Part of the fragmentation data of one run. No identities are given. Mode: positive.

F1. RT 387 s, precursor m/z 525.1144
363.069	999
364.075	249
525.122	212
149.093	166
311.150	100
179.066	62
365.078	55
148.046	53

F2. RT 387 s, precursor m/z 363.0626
348.047	999
302.041	508
330.041	486
331.041	251
349.050	251
303.044	128
347.038	105
274.053	81
275.044	71
350.052	64
165.087	60
335.040	55

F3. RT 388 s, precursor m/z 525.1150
363.068	999
364.074	197
147.038	178
149.096	129
167.105	96
311.152	88
163.038	41
151.069	41

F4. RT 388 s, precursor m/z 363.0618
348.047	999
302.040	591
330.036	590
274.047	194
349.048	176
303.043	107
331.035	105
347.036	69
153.016	52

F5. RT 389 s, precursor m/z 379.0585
361.054	999
333.064	298
347.039	189
362.065	175
301.035	164
318.030	159
329.057	106
329.024	94
303.050	88
319.043	86
334.075	85
123.083	75
153.054	68
363.076	65

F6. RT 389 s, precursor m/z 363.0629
348.047	999
330.037	558
302.041	459
349.056	140
274.049	130
331.042	92
303.043	82
347.040	68
275.050	43

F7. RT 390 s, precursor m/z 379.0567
361.054	999
333.060	463
301.037	246
347.040	219
329.027	217
362.057	155
303.049	119
153.018	97
302.041	89
348.047	80
347.115	73
335.140	72
327.145	65
286.018	60

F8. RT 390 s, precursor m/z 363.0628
348.048	999
330.037	559
302.042	483
349.050	245
274.047	159
331.042	122
303.047	104
347.040	49

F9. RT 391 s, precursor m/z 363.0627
348.047	999
330.036	473
302.041	471
349.050	180
274.050	139
331.040	111
303.045	73
347.040	54

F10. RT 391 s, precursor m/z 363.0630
348.047	999
302.042	488
330.036	486
349.051	156
274.047	143
331.039	113
303.044	91
347.045	71
153.017	41

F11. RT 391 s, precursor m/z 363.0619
348.048	999
330.036	543
302.041	431
349.050	140
274.049	124
331.039	114
303.048	76
347.041	57

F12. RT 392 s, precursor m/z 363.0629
348.048	999
330.037	586
302.042	460
349.051	159
331.041	104
274.048	104
303.049	66
347.041	53

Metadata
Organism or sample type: Eremophila abietina
Mass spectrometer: micrOTOF-Q II
Preparation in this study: Leaf material extracted (weight normalised), 50% acetonitrile extract, LC-MS/MS on micrOTOF-Q II, used for feature-based molecular networking.
Sample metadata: material: leaf extract; setting: eremean; phylogenetic clade: h11
Study: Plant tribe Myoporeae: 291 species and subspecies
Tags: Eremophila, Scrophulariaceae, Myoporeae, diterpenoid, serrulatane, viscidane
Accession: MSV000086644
